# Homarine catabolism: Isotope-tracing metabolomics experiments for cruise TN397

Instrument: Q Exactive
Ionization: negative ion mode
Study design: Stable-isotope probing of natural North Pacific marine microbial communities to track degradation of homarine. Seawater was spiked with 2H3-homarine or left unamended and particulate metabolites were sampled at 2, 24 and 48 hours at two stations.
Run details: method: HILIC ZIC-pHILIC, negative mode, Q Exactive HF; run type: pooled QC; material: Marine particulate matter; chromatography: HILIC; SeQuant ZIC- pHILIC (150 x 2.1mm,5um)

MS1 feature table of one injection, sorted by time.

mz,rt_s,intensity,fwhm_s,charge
124.0506,1317,5.8e5,17,-
121.0397,1317,4.5e5,44,1
159.0668,1317,4.5e5,151,-
61.0087,1317,2.0e5,9,-
135.0666,1317,1.3e5,10,-
158.0351,1317,9.8e4,18,-
84.0443,1317,8.0e4,14,-
207.0883,1317,7.6e4,73,-
146.0462,1317,7.4e4,38,-
164.0569,1317,6.2e4,11,-
181.0725,1317,5.5e4,11,-
163.0505,1317,5.1e4,25,-
283.2646,1317,4.9e4,22,-
199.0733,1318,5.7e4,35,-
95.0239,1318,6.2e5,9,1
61.0361,1318,1.2e5,66,-
162.0777,1318,8.6e4,15,-
155.0355,1318,7.2e4,27,-
218.0680,1320,5.1e4,7,-
124.0142,1322,5.1e4,19,-
76.9902,1324,4.0e5,41,-
99.0552,1324,7.0e4,227,-
226.0733,1325,6.3e4,20,-
88.9869,1325,5.8e4,45,-
143.0705,1328,6.0e4,21,-
109.9409,1328,5.1e4,30,-
61.0015,1329,2.3e5,7,-
211.0735,1330,6.8e4,28,-
241.0843,1330,5.6e4,45,-
123.0553,1330,5.9e5,176,-
124.0506,1330,5.4e5,7,-
98.0236,1330,4.8e5,14,-
138.0663,1330,3.5e5,45,-
119.0240,1330,2.8e5,36,-
187.0620,1330,2.7e5,69,-
146.0351,1330,2.4e5,81,-
135.0302,1330,1.9e5,76,-
117.0197,1330,1.8e5,6,-
178.0615,1330,1.5e5,10,-
133.0591,1330,1.3e5,49,-
147.0304,1330,1.3e5,31,-
112.0505,1330,8.7e4,50,-
108.0444,1330,7.9e4,58,-
220.0836,1330,7.2e4,29,-
155.0355,1330,7.2e4,36,-
156.0406,1330,6.8e4,14,-
109.0032,1330,6.7e4,75,-
217.0727,1330,5.9e4,14,-
167.0455,1330,5.3e4,28,-
66.0166,1331,7.4e4,66,-
126.0380,1331,5.2e4,7,-
103.0290,1331,5.1e4,24,-
192.0773,1331,4.8e4,27,-
132.9833,1332,5.2e5,12,-
61.0367,1332,9.8e4,26,-
61.0174,1335,4.5e5,13,-
112.0393,1335,1.5e5,70,-
61.9981,1335,9.8e4,16,-
172.9761,1335,8.7e4,16,-
88.9869,1335,5.3e4,7,-
215.0936,1335,5.3e4,19,-
98.9657,1336,6.3e5,31,-
111.0382,1336,5.1e4,10,-
93.0276,1337,8.4e4,79,-
115.0058,1337,7.9e4,39,-
190.0617,1337,6.2e4,17,-
83.0320,1337,5.2e4,30,-
139.0140,1338,5.9e4,9,-
124.0506,1339,6.3e5,6,-
93.0083,1339,6.1e5,9,-
175.0619,1339,4.9e5,81,-
125.0346,1339,4.9e5,82,-
111.0189,1339,4.3e5,49,-
140.0456,1339,2.6e5,28,-
108.0556,1339,2.4e5,70,-
150.0300,1339,2.0e5,76,-
94.0035,1339,2.0e5,58,-
216.0888,1339,1.8e5,10,-
191.0569,1339,1.7e5,59,-
201.0778,1339,1.5e5,32,-
117.0448,1339,1.3e5,23,-
156.0559,1339,1.1e5,39,-
205.0727,1339,1.1e5,30,-
92.0130,1339,8.2e4,32,-
213.0892,1339,7.0e4,7,-
208.9496,1339,5.9e4,31,-
207.9529,1339,5.8e4,10,-
131.0433,1339,5.1e4,37,-
178.0729,1339,5.1e4,27,-
117.0197,1340,1.6e5,9,-
151.0617,1340,1.5e5,29,-
164.0822,1340,1.2e5,67,-
69.0163,1340,8.0e4,56,-
157.0113,1340,6.4e4,59,-
226.0733,1340,5.2e4,37,-
61.0088,1341,2.1e5,23,-
149.0541,1341,8.2e4,36,-
164.0570,1341,6.8e4,28,-
108.0322,1341,6.2e4,38,-
243.0999,1341,6.1e4,40,-
